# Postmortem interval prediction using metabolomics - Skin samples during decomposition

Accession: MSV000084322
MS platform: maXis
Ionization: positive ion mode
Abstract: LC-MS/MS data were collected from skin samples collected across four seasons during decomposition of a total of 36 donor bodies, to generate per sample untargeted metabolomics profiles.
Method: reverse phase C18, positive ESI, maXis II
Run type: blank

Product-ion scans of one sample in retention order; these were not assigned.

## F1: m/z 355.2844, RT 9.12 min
208.9134 (100) | 222.0539 (85) | 296.0954 (60) | 337.1111 (61)

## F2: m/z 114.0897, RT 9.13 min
114.0907 (100) | 114.1540 (5) | 114.4123 (3)

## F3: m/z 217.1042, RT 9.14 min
173.1328 (9) | 190.0669 (19) | 217.1033 (100)

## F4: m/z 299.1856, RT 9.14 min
123.0795 (18) | 129.9951 (14) | 183.1323 (6) | 212.0809 (20) | 241.0734 (9) | 256.0363 (15) | 279.2261 (10) | 281.1566 (19) | 299.1862 (100)

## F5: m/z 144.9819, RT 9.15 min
121.9666 (83) | 144.9794 (100)

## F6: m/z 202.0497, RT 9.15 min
121.0715 (20) | 202.0499 (100)

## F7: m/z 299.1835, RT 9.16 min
253.1797 (32) | 299.1837 (100)

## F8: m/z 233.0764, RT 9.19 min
232.1082 (10) | 233.0420 (15) | 233.0795 (100)

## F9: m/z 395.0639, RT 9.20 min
246.2288 (17) | 317.2138 (14) | 337.1027 (100) | 338.1024 (22) | 339.1236 (12) | 340.7071 (8) | 355.7897 (19) | 376.1096 (20)

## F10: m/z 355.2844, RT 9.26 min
267.2316 (11) | 355.2879 (100)

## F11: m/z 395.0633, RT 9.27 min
226.9236 (4) | 336.7876 (4) | 337.1046 (100) | 337.2490 (2) | 337.3717 (3) | 338.0561 (12) | 338.0884 (8) | 338.1303 (10) | 339.0576 (7) | 339.2165 (12) | 377.3305 (14) | 378.2855 (11) | 393.3045 (7)

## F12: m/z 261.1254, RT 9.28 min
90.9765 (98) | 183.0830 (100)

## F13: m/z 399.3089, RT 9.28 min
163.0712 (66) | 215.0159 (39) | 230.0953 (52) | 233.1004 (59) | 251.2041 (100) | 299.1710 (34) | 337.0327 (67) | 337.0967 (48) | 337.1207 (71) | 338.1029 (29) | 339.1015 (43) | 343.2259 (33) | 354.9758 (39)

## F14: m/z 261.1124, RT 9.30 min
216.0927 (100) | 251.9189 (97)

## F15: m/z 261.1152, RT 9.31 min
165.1638 (100) | 166.0526 (74)

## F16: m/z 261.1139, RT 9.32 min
221.0811 (100)

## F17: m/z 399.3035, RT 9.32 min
208.8985 (3) | 227.1819 (3) | 233.0504 (8) | 297.1790 (15) | 315.9690 (19) | 337.1138 (17) | 338.0787 (5) | 339.1797 (9) | 397.0573 (3) | 397.2885 (7) | 399.3087 (100)

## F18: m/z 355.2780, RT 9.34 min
101.0681 (100) | 171.0250 (55) | 227.8751 (46) | 257.1951 (29) | 336.2228 (51) | 338.2912 (39) | 338.3381 (40) | 352.0144 (42) | 353.1744 (40)

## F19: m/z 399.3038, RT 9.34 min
163.0771 (59) | 184.8574 (43) | 232.0831 (51) | 322.1283 (55) | 327.1931 (32) | 335.0607 (56) | 337.0906 (100) | 338.1147 (88) | 340.1740 (63) | 353.2730 (48) | 379.2961 (47) | 383.2232 (69) | 397.2354 (51) | 397.3260 (44) | 397.4176 (63)

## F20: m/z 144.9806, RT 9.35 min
103.9594 (38) | 121.9508 (40) | 121.9696 (100) | 124.8305 (10) | 131.9593 (27)

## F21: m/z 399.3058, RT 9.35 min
101.0921 (12) | 164.0765 (14) | 212.9906 (7) | 299.1493 (13) | 337.0645 (20) | 337.0981 (30) | 397.2316 (9) | 397.2999 (9) | 399.3087 (100)

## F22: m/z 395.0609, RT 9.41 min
80.9007 (18) | 97.0236 (18) | 195.1210 (17) | 291.1210 (17) | 294.1034 (11) | 333.1726 (7) | 337.1017 (100) | 337.8627 (13) | 338.1082 (35) | 339.1111 (20) | 377.2781 (9) | 377.3229 (36) | 393.1945 (24) | 393.2423 (14)

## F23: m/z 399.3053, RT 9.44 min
122.0102 (5) | 269.0594 (5) | 281.1105 (3) | 321.2227 (6) | 337.0511 (6) | 337.1178 (3) | 338.1079 (7) | 338.1521 (4) | 339.1115 (11) | 351.1938 (5) | 397.3143 (6) | 399.3058 (100)

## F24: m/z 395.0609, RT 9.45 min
179.1764 (7) | 180.1670 (3) | 229.9756 (7) | 269.1365 (5) | 321.3206 (6) | 325.1982 (10) | 335.3144 (4) | 337.1056 (100) | 338.0905 (14) | 338.2872 (8) | 339.1073 (8) | 355.1257 (6) | 377.2757 (6) | 377.3333 (5) | 378.3228 (13) | 379.2468 (7) | 393.2276 (13) | 393.2952 (9) | 395.0606 (6)

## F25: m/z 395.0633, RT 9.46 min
173.0721 (11) | 191.8712 (11) | 195.0786 (16) | 195.1206 (15) | 291.1221 (11) | 337.1007 (100) | 337.2308 (4) | 338.0271 (10) | 338.9901 (3) | 347.1622 (13) | 357.1954 (9) | 377.3281 (13) | 393.2193 (19)

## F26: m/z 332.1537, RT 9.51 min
149.0571 (100) | 150.0627 (6) | 205.0879 (17) | 207.1206 (12)

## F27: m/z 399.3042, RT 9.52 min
202.1490 (10) | 231.0903 (9) | 256.0294 (15) | 337.0803 (11) | 396.1554 (10) | 397.1142 (14) | 399.3083 (100)

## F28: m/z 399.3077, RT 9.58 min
163.0731 (7) | 209.0853 (9) | 230.0129 (3) | 317.2036 (7) | 331.7510 (3) | 337.0868 (21) | 337.1103 (15) | 337.9789 (6) | 355.1166 (6) | 380.2973 (7) | 397.1264 (6) | 397.2749 (9) | 397.3598 (10) | 399.3120 (100)

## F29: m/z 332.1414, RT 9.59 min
149.0627 (100) | 150.0424 (24) | 150.0617 (23) | 163.1026 (14) | 256.1092 (13) | 315.0873 (12)

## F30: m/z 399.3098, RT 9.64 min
333.6260 (6) | 337.1058 (27) | 360.4058 (2) | 399.3112 (100)

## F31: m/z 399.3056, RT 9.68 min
88.1125 (13) | 267.1309 (11) | 299.1648 (6) | 337.0956 (19) | 338.0783 (4) | 339.0717 (11) | 359.0210 (5) | 380.2940 (7) | 394.8176 (2) | 397.2336 (9) | 399.3022 (100)

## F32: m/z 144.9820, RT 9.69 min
121.8911 (11) | 121.9679 (100) | 122.9670 (9) | 144.9813 (74)

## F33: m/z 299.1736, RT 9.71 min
141.0934 (72) | 192.0670 (100) | 239.0481 (77) | 253.1740 (87) | 258.0622 (57)

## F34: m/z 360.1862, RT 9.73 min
105.0387 (15) | 137.1073 (11) | 163.0191 (12) | 163.0773 (100) | 164.0755 (13) | 190.9045 (7) | 219.0361 (7) | 233.0839 (6) | 235.0463 (13) | 312.8787 (7) | 358.2119 (9)

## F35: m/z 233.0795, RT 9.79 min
80.9490 (8) | 190.8978 (9) | 191.0974 (9) | 233.0805 (100)

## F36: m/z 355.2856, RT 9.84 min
135.9994 (51) | 177.1285 (96) | 281.2029 (100) | 320.2288 (92) | 353.3623 (67)

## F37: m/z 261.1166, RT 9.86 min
192.8740 (60) | 216.0715 (100) | 259.1167 (46)

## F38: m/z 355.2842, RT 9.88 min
228.9601 (70) | 297.2390 (63) | 353.1378 (42) | 353.2119 (100)

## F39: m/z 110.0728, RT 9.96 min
84.9412 (15) | 86.0183 (40) | 87.0002 (50) | 91.0042 (29) | 96.0062 (27) | 97.0058 (35) | 98.0003 (20) | 98.0156 (37) | 99.0130 (100) | 99.9508 (26) | 100.0116 (88) | 100.0985 (17) | 101.9346 (26) | 106.0162 (37) | 107.9490 (40) | 110.0750 (63)

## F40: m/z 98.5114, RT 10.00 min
87.0070 (32) | 96.0093 (41) | 98.5097 (100)

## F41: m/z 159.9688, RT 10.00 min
89.9561 (24) | 113.9579 (21) | 118.9703 (15) | 132.9844 (29) | 135.9698 (16) | 136.9534 (10) | 141.9586 (8) | 148.9533 (22) | 151.9540 (18) | 159.9701 (100)

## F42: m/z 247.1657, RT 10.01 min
97.9527 (14) | 106.0342 (3) | 123.0878 (8) | 124.0857 (100) | 125.0884 (24) | 141.1739 (14) | 153.9059 (8) | 153.9409 (10) | 160.2107 (10) | 162.0708 (10) | 165.1160 (8) | 172.1156 (7) | 179.0060 (11) | 182.9850 (11) | 189.1118 (11) | 192.9076 (9) | 214.9970 (11) | 215.0297 (8) | 219.9538 (7) | 226.9072 (5) | 232.9987 (8) | 240.9023 (7) | 242.9228 (7) | 243.0140 (4) | 243.1410 (6) | 247.1632 (83)
